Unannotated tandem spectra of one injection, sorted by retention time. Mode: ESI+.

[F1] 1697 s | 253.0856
169.0259|6
193.0405|34
194.9908|100
207.1971|8
211.0750|58
217.2662|8
235.1536|74
236.2211|7

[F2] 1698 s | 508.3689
104.0932|1
155.1223|1
181.0308|6
184.0746|5
211.2336|1
240.1771|11
254.0792|1
281.1872|1
307.3097|1
325.3062|1
340.1073|1
346.1914|1
367.2664|1
368.0344|1
404.2196|1
418.2230|1
421.2543|1
422.9259|1
427.4451|1
445.3899|2
446.3299|1
448.3398|3
449.3797|5
450.1649|4
451.0285|1
452.3007|2
453.3382|3
463.3668|2
463.9732|1
465.0848|1
477.1450|1
477.9545|1
490.4118|14
491.3582|16
492.1709|1
508.3614|100

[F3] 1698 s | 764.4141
184.0704|4
219.1710|12
242.0751|3
285.0805|8
327.1628|2
328.0855|15
518.2538|2
546.2487|40
736.4185|8
764.4135|100

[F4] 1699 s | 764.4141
285.0090|7
328.1353|12
546.2416|100
547.2366|20
736.4368|24
737.4332|9
764.4219|71

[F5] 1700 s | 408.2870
93.0687|10
95.0844|34
97.1000|4
102.0536|4
107.0842|19
109.0998|41
119.0145|11
119.0840|5
121.0996|34
123.1153|30
135.1150|25
136.0408|100
137.1306|16
147.1147|7
148.0407|5
149.1304|40
161.1303|8
163.1459|15
175.1458|5
177.1614|9
189.1610|6
191.1766|9
203.1767|7
205.1920|6
217.1919|7
273.2540|7
346.3035|4
408.2858|11

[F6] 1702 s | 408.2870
94.9841|4
109.1186|6
119.0052|6
123.0705|9
135.0638|7
135.9345|100
137.0323|8
149.1349|19
163.1290|23
177.1069|20
189.2027|8
191.0716|16
203.1203|14
216.0667|7
217.1206|26
221.1538|10
249.1278|4
250.0849|10
266.1280|5
272.1684|4
273.2213|74
305.1869|32
307.1277|5
340.2639|8
346.2462|9
362.3290|7
390.1704|10
391.3360|31

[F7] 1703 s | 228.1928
175.1140|32
193.1291|80
210.1458|14
211.1455|100

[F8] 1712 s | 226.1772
173.1068|21
191.0975|30
208.1093|100
209.1940|56

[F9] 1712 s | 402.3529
156.1360|13
174.1463|100
269.2437|52
283.2590|23
311.2899|9
312.2935|28
313.2965|12
384.3430|4
402.3518|80

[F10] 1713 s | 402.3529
156.1194|5
174.0844|88
269.1951|100
283.2533|80
311.2696|20
312.3193|16
313.2965|28
342.1136|6
346.2901|4
384.2184|36
385.1890|17

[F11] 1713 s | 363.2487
95.0844|16
105.1421|7
109.0998|15
119.0831|10
121.0995|17
123.1155|10
138.9978|14
142.1341|8
149.0210|100
149.1317|9
209.9098|8
222.9748|8
224.2296|8
231.9189|18
251.0414|18
251.1216|31
285.8179|7
300.9642|9
307.2541|10
313.2870|11
322.8482|36
332.8450|12
345.2108|12
345.3363|7
350.1719|7
358.1981|7

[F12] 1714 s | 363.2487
148.9233|36
247.0210|100
265.0621|10
303.0433|5
345.1517|13

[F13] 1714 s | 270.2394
158.1517|6
175.1456|13
179.0326|6
181.0308|6
193.1558|12
211.1661|9
211.9093|9
228.1926|16
229.9203|100
239.9156|27
270.2385|28

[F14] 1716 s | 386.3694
119.0839|5
311.3096|6
324.3219|11
325.3248|18
326.3283|100
355.2961|14
369.3127|8

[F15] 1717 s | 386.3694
177.1642|4
181.1539|5
210.9356|6
255.2587|5
293.2302|4
298.3444|6
303.2169|9
325.4036|11
326.3647|100
327.3032|30
328.3199|13
329.2363|11
330.3283|4
331.2267|10
345.0416|6
355.2678|16
369.2738|85
370.2728|13

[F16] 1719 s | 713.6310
191.1331|5
321.1644|6
328.3496|6
377.2074|12
463.3357|5
528.2574|5
584.3446|6
640.4235|14
653.5133|4
654.4269|5
655.4874|8
696.3125|100
697.2700|5

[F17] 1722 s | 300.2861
196.0674|5
208.2207|5
216.0872|4
230.2292|9
240.1187|10
245.0140|6
254.2664|10
255.2224|5
271.9561|4
272.9949|7
282.1764|52
283.2025|100

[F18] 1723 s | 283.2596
133.0383|4
171.2138|6
177.1510|10
185.1915|8
191.1089|5
199.1298|16
225.1277|6
227.2537|10
247.2672|12
265.2679|100
266.2264|28

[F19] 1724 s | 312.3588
253.8864|1
312.3580|100

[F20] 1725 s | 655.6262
91.0533|4
117.0685|9
193.0983|6
205.0989|4
223.1117|6
299.2168|5
329.0997|4
331.0879|9
411.0563|7
542.1528|15
543.1493|50
598.2129|18
599.2109|100
600.2117|9

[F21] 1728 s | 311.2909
137.1057|7
167.1387|9
177.0533|6
179.2122|5
205.0957|8
207.2346|5
229.1254|4
233.1598|20
233.9131|4
241.1256|8
251.1225|8
253.2865|5
255.2338|7
265.3211|16
266.9859|5
269.0140|12
275.2875|23
279.2335|5
283.0884|4
293.2622|100
294.1835|7

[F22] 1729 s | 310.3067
72.9136|7
123.1054|6
164.1711|6
172.2053|6
176.0751|10
189.0880|6
223.9169|5
232.0113|7
250.1139|16
251.2155|18
252.2747|11
257.1994|6
265.3122|15
266.2059|13
268.9696|5
279.0044|5
292.1797|100
293.2585|31

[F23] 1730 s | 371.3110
129.0166|10
146.9997|14
194.9695|6
241.0652|15
259.1555|51
283.0075|19
329.0020|25
353.2725|100
355.0668|17

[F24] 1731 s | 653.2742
329.0925|9
369.1774|10
385.1543|4
409.0576|6
541.1495|35
597.2112|100
653.2728|80

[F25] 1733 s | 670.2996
183.9477|5
614.2488|12
652.5978|11
653.3069|100

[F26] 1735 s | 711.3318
369.1597|14
653.4095|100
693.5621|6

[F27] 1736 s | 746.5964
183.9560|100
547.2967|11
605.6066|7
686.5306|4
710.5311|5
711.5179|11
728.7499|22
729.5793|18

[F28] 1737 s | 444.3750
311.2453|100
325.2766|14
426.3444|6

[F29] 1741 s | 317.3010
75.0466|25
93.0190|100
107.0387|11
141.1774|6
225.2639|4
255.2477|4
256.9532|4
299.1657|81

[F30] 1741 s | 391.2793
113.0850|26
148.9479|75
167.0498|20
261.0232|24
279.0885|100
373.2899|8

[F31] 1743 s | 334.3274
91.0531|8
95.0843|51
106.8818|6
107.0842|11
109.0999|39
121.0996|22
123.1151|33
133.0989|8
135.1150|25
137.1305|25
139.1088|8
142.1181|6
149.1297|17
163.1444|9
164.9186|10
172.8471|6
179.1797|6
191.1762|9
215.1242|12
226.1768|7
261.2172|7
299.2684|18
311.3822|6
317.2791|100

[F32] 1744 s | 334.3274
113.1497|4
193.2198|5
196.1671|5
212.2383|5
219.2135|4
224.2575|13
235.0996|5
250.2222|7
264.3168|10
269.2348|4
275.1175|8
276.0681|5
278.2793|11
288.2346|7
298.3483|7
299.3631|20
316.2534|20
317.2388|100

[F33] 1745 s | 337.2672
123.0038|5
165.0974|18
167.0629|4
193.0847|7
209.1274|5
226.0721|7
277.2079|13
279.2028|14
280.2248|11
281.2354|4
291.2740|5
293.1906|12
295.1575|6
301.2855|6
319.2393|100
319.8993|6
324.9793|6

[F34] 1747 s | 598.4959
213.1452|87
311.2899|100
542.1520|14
598.4946|33

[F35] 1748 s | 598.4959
213.1220|45
311.2466|100
542.2184|18
581.4046|7
598.5029|21

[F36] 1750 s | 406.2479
206.0722|1
264.2056|1
265.2477|1
277.2125|1
292.2116|1
293.1818|1
294.9260|1
306.2358|1
317.9406|1
322.2973|1
346.0695|1
348.3501|1
350.2682|1
353.1766|2
364.1383|1
365.0871|1
371.8627|1
382.9567|1
388.3370|9
389.2444|3
390.2362|7
391.1904|13
397.7071|1
406.2445|100

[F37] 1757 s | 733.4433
183.9830|18
660.4680|5
675.5774|4
698.4712|34
715.0173|5
716.3859|100

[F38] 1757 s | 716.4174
95.0844|5
109.0998|4
133.0841|12
135.0783|15
149.0946|6
151.0732|33
163.1076|6
179.1400|5
184.0705|100
191.1401|84
192.1436|5
207.1349|31
219.1700|6
220.1734|6
330.9574|5
405.8181|4
510.0914|4
511.0819|11

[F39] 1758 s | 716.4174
151.0489|5
184.0546|6
191.1834|9
207.0610|58
285.1404|5
369.3309|5
410.1409|100
426.1066|6
503.4153|4
510.1362|6
511.0978|7
547.6241|9
548.3207|52
604.3309|15
631.2578|5
642.4271|4
656.5509|6
658.6702|4
660.4025|47
698.4268|20
699.4508|33

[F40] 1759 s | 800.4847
184.0296|76
285.2048|15
296.3086|15
311.3681|11
415.3760|11
430.4230|17
480.6650|11
484.4748|14
490.3928|12
516.4203|17
525.6140|12
535.6624|11
581.2832|31
582.4448|27
591.9021|13
593.6036|26
615.7661|20
617.5849|18
659.6000|17
699.5045|13
700.4387|12
713.5721|16
715.3998|32
730.3291|41
731.0219|13
740.4622|33
741.5464|80
743.1304|30
747.0616|11
759.3053|22
762.4579|16
764.3793|15
773.0867|11
782.5828|100
783.8153|59
790.2190|11

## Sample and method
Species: Homo sapiens
Acquired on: LTQ Orbitrap Velos
Study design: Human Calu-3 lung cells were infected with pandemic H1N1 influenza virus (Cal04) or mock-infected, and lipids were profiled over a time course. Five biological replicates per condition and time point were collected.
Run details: time: 24 h; material: cultured lung cells, lipid extract; treatment: pandemic H1N1 influenza virus (Cal04); extract: MPLEx chloroform/methanol, organic phase (lipids); strain: Calu-3; method: lipidomics LC-MS/MS, positive mode, C18 column, LTQ Orbitrap Velos
Title: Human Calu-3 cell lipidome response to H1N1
